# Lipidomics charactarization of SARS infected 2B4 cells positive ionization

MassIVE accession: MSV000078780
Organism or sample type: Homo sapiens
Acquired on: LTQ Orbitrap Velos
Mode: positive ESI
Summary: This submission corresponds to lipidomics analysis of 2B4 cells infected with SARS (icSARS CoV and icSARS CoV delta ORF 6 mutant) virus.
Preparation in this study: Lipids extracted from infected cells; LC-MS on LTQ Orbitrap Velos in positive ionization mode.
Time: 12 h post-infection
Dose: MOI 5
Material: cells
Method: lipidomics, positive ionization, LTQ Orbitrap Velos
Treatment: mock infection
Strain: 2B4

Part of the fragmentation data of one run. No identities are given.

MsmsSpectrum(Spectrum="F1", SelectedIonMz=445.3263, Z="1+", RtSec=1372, mz=[288.2718,345.2325,389.2179,415.3005,427.2954,429.0945,445.3313], int=[6,100,35,12,28,17,29])

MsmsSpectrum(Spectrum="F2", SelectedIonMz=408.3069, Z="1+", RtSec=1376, mz=[123.1172,125.0199,170.1954,177.8600,248.1602,250.1788,266.1718,267.1751,268.1779,390.2951], int=[28,32,26,27,36,84,100,65,63,78])

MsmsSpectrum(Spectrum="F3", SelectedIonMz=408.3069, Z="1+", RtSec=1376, mz=[220.1221,221.1401,222.1162,248.1918,249.1433,250.1485,266.1301,294.2061,296.1994,334.3560,338.2726,351.1573,352.1915,362.3036,363.3720,390.3037,391.2692,406.2920], int=[15,96,19,9,29,100,67,6,5,10,7,6,28,64,4,44,26,13])

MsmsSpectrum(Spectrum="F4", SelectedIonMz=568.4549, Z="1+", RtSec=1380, mz=[195.0718,281.1268,358.1867,550.4675], int=[20,34,100,9])

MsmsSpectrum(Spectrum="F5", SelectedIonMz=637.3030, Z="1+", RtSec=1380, mz=[581.2463,582.2234,629.0710], int=[100,12,8])

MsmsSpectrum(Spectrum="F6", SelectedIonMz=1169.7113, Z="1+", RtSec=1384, mz=[264.2150,302.1934,506.4604,536.5479,554.4761,698.5917,716.6928,860.6934,1083.7620,1113.7191,1134.6349,1151.6869,1152.7222], int=[4,6,5,22,7,52,13,20,5,8,4,100,7])

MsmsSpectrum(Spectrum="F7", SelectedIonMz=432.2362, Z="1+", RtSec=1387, mz=[143.1350,171.1236,172.1595,281.1985,315.2253,317.2396,320.8721,322.8527,341.1038,342.0917,343.0046,343.9952,344.9310,361.2896,362.1459,375.2906,376.2570,385.3334,386.2700,413.3925,414.3038,415.2167], int=[5,26,19,5,4,8,9,8,4,22,43,100,10,14,7,13,19,7,10,9,41,49])

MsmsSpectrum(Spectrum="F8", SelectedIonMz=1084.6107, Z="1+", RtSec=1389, mz=[289.1928,493.2454,535.3177,573.3500,741.3887,777.4236,779.4383,819.4278,857.4856,909.4350,951.6646,969.5159,1066.6002,1067.6626], int=[15,5,33,13,6,9,16,100,42,11,5,9,8,15])

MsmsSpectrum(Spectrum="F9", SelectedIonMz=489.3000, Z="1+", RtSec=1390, mz=[377.1427,400.9618,415.3165,419.3359,429.2768,433.2391,443.4087,446.3323,451.2882,453.2858,471.3213,472.3139], int=[4,22,12,4,5,73,5,5,98,100,32,10])

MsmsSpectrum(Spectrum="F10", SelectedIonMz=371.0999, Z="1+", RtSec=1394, mz=[91.0572,95.0855,127.0749,266.9991,268.9771,270.2778,281.0495,285.0086,299.0608,314.1855,315.1592,315.1931,355.0680], int=[15,4,11,5,9,18,6,100,10,5,7,8,8])

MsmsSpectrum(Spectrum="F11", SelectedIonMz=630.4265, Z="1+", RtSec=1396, mz=[155.0139,172.0488,347.1424,403.2013,459.2542,557.3470,574.3738,612.5162,613.4003], int=[6,31,10,48,100,4,8,4,39])

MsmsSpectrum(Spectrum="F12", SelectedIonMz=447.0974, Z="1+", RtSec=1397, mz=[135.0798,247.2046,265.0980,283.2621,284.2660,321.1601,335.1761,345.2388,346.2413,390.2253,391.2380,416.3175,428.3198], int=[11,6,9,33,6,23,12,11,40,6,100,6,5])

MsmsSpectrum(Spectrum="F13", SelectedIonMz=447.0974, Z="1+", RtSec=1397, mz=[283.2220,305.2906,346.2201,390.2075,391.2243,428.3179,429.2720,430.4014,431.0915], int=[12,5,11,7,100,7,21,4,15])

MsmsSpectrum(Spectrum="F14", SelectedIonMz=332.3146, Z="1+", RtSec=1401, mz=[74.0875,122.0162,177.0721,261.1036,270.2470,275.0734,276.1398,284.2619,285.2885,286.3480,296.2146,297.2680,298.3111,299.2703,300.2458,313.2398,314.2639,315.2342], int=[6,100,4,5,14,7,9,89,6,4,9,8,4,25,17,22,90,21])

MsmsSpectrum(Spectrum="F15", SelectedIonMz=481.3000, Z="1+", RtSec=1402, mz=[381.2078,425.2426,435.2968,445.3232,451.2718,463.3064], int=[100,32,5,21,12,31])

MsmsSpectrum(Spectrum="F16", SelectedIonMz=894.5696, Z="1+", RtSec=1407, mz=[543.3355,597.1558,653.2064,691.3442,709.2817,709.9380,747.3743,764.7803,765.4072,803.4690,821.3525,859.5292], int=[6,8,42,11,100,5,23,10,73,9,8,7])

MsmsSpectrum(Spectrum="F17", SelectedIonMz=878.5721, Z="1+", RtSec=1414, mz=[527.2929,583.3939,619.4163,637.2744,675.3782,693.3398,731.4254,749.3923,787.5039,805.4921,843.5833,860.6005,861.5922], int=[13,5,7,12,9,47,38,100,11,9,10,9,4])

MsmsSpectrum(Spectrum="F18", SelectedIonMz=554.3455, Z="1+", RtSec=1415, mz=[270.2365,295.1489,304.3182,344.1688,372.2753,413.3250,498.3265,536.4842,537.3492], int=[8,29,6,12,4,4,5,16,100])

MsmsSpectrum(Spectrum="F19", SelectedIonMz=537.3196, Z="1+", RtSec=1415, mz=[104.1067,184.0728,252.2679,264.2677,268.0907,269.0985,300.0616,520.9164], int=[27,5,6,17,31,100,4,6])

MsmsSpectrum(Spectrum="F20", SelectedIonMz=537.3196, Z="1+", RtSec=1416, mz=[173.0820,191.1009,209.0810,269.0905,270.1502,277.1765,282.1823,289.1787,341.1659,439.2691,481.2976,501.3846,504.1381,506.5419,507.5184,518.5627,519.4383,520.2035], int=[4,30,8,100,11,5,6,16,4,15,6,5,11,8,5,48,47,45])

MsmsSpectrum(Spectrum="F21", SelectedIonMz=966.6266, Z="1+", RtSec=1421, mz=[819.4850,837.4679,875.5452,893.5515,931.5804,949.4014], int=[33,100,42,83,22,12])

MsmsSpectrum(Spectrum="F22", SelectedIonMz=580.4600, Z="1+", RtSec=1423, mz=[179.1058,221.1161,237.1474,265.1421,270.2779,304.2832,321.2045,524.3920,580.4543], int=[5,6,8,100,6,6,16,4,81])

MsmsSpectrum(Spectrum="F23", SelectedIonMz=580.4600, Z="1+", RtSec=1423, mz=[221.0739,237.1128,265.1126,270.2622,304.2391,321.1606,398.2231,506.3829,524.4087,525.1896,562.4316], int=[6,8,100,7,5,37,7,7,14,11,9])

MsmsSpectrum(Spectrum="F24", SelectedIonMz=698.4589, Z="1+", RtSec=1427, mz=[518.4928,536.5163,564.3906,569.3620,600.4922,607.3171,625.3406,663.4694,668.5505,680.5859,681.4494], int=[39,19,4,11,5,13,100,9,4,22,59])

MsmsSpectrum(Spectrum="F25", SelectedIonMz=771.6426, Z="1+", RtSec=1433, mz=[173.1727,184.0389,191.1182,228.2380,244.1775,298.6931,313.3778,335.1859,386.3785,407.2401,431.1415,432.2000,433.2709,459.2440,460.3320,461.2646,532.6523,562.4327,586.4511,599.5234,610.7239,630.6033,631.4919,632.5210,636.4835,637.4611,638.4590,671.6902,673.7274,725.4427,729.6055,735.4138,736.4474,741.5556,753.5984,754.5646], int=[12,21,12,19,43,8,13,8,11,9,24,31,40,26,17,24,8,9,14,16,9,10,7,7,8,17,7,12,20,8,10,14,8,7,100,58])

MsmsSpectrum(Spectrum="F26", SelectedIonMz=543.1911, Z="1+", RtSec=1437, mz=[169.1029,221.0778,270.2968,271.2597,283.1966,288.2759,299.2984,304.3253,339.9268,469.3221,481.2427,482.3172,485.3449,486.3438,487.2787,496.3130,498.5546,499.3663,507.3754,508.4081,524.4542,525.5467,526.2311,534.2014,534.9952], int=[9,6,12,4,13,10,4,5,7,8,13,21,5,36,56,8,5,4,19,18,27,81,100,5,4])

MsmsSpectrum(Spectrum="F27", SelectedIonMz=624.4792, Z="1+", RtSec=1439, mz=[281.1112,332.2814,337.1808,338.1977,414.2264,606.4636], int=[29,5,100,7,4,5])

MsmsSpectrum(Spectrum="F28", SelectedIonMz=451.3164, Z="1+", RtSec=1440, mz=[219.1735,231.1734,233.1527,269.1271,281.1265,299.1181,315.2278,333.2390,345.2380,351.2043,369.1895,381.2154,385.3060,395.2563,397.3069,415.3162,421.2840,451.3207], int=[3,1,5,1,1,1,3,1,1,12,1,2,1,2,1,11,1,100])

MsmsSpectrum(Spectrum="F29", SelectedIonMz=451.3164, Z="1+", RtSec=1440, mz=[233.1334,283.2245,339.1753,351.1912,352.1862,353.1776,368.1917,369.2034,381.2000,394.2607,395.2467,413.2876,414.3104,415.3208,416.2838,421.2802,423.2757,432.5147,433.3235,434.2407], int=[9,4,7,67,8,4,5,19,47,16,46,13,4,100,10,13,6,8,47,7])

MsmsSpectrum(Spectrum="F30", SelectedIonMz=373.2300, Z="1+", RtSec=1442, mz=[129.1080,270.2572,271.1685,283.2338,284.2355,289.2114,316.1973,317.1570,327.2193,354.3278,355.2509,356.3247,357.0503], int=[4,7,10,84,23,5,5,19,4,7,25,7,100])

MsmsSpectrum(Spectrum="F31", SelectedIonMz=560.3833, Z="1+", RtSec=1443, mz=[177.0332,417.1689,419.3077,471.2664,486.3678,503.3381,504.2737,524.3228,525.4109,542.3711,543.3569], int=[14,7,5,8,7,5,36,8,6,100,49])

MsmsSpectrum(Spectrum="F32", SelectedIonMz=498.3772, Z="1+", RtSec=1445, mz=[270.1989,288.1459,298.2849,441.2542,442.2598,479.5016,480.3889,481.3681], int=[4,9,51,9,15,6,100,12])

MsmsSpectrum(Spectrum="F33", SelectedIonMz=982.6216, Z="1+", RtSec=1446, mz=[671.4384,835.4460,853.4641,891.5535,909.5009,947.6136,965.6961], int=[7,44,100,41,51,11,9])

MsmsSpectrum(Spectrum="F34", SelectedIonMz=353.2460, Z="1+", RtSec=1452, mz=[95.0852,109.1010,121.0285,123.1167,203.1060,243.1363,259.1683,269.1545,297.1468,297.1839,311.1992,315.2287,325.2155,335.2318,337.2137,338.2184,353.2421], int=[6,6,6,6,33,4,100,4,10,16,8,7,5,5,7,19,91])

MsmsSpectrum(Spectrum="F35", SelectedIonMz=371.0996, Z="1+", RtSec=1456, mz=[91.0571,127.0749,258.1235,268.9768,270.2782,285.0083,299.0605,314.1863,315.1897,355.0682,355.2247], int=[12,5,4,10,6,100,5,45,30,41,8])

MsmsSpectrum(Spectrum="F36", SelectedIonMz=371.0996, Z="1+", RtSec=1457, mz=[314.1741,315.1582,353.2657,355.0526], int=[15,11,5,100])

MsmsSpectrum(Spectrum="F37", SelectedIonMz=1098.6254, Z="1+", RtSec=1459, mz=[289.1165,549.3040,573.3477,777.4892,793.4296,833.4553,857.4656,909.5607,983.5908,1081.6864], int=[13,34,8,4,9,100,36,10,9,7])

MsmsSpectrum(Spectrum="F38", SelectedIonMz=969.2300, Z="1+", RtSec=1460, mz=[339.9799,594.2050,595.2042,612.2810,613.2200,952.1083], int=[6,38,100,6,15,13])

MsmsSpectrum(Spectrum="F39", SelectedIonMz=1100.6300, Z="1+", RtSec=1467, mz=[289.1483,290.1729,549.3263,550.2839,551.3069,574.3147,575.3696,794.4811,795.4476,833.4675,834.4927,835.4844,857.5933,858.4610,859.4882,910.4600,911.5286,967.6249,985.5652,1082.5106,1083.5983], int=[18,8,18,27,17,8,7,8,7,16,57,100,6,17,42,7,8,8,14,12,16])

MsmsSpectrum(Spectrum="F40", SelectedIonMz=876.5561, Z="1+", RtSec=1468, mz=[184.0795,259.1851,510.4615,534.7037,577.6166,599.5441,603.6926,615.8311,616.5580,673.5652,676.5860,691.5515,735.6136,747.5543,750.6534,773.9391,788.9658,820.6323,822.6698,830.5479,832.5331,840.5662,841.5435,842.5461,858.5952,859.6443], int=[7,4,7,7,8,6,7,9,26,4,4,21,7,6,4,4,4,9,7,5,6,23,10,8,100,29])
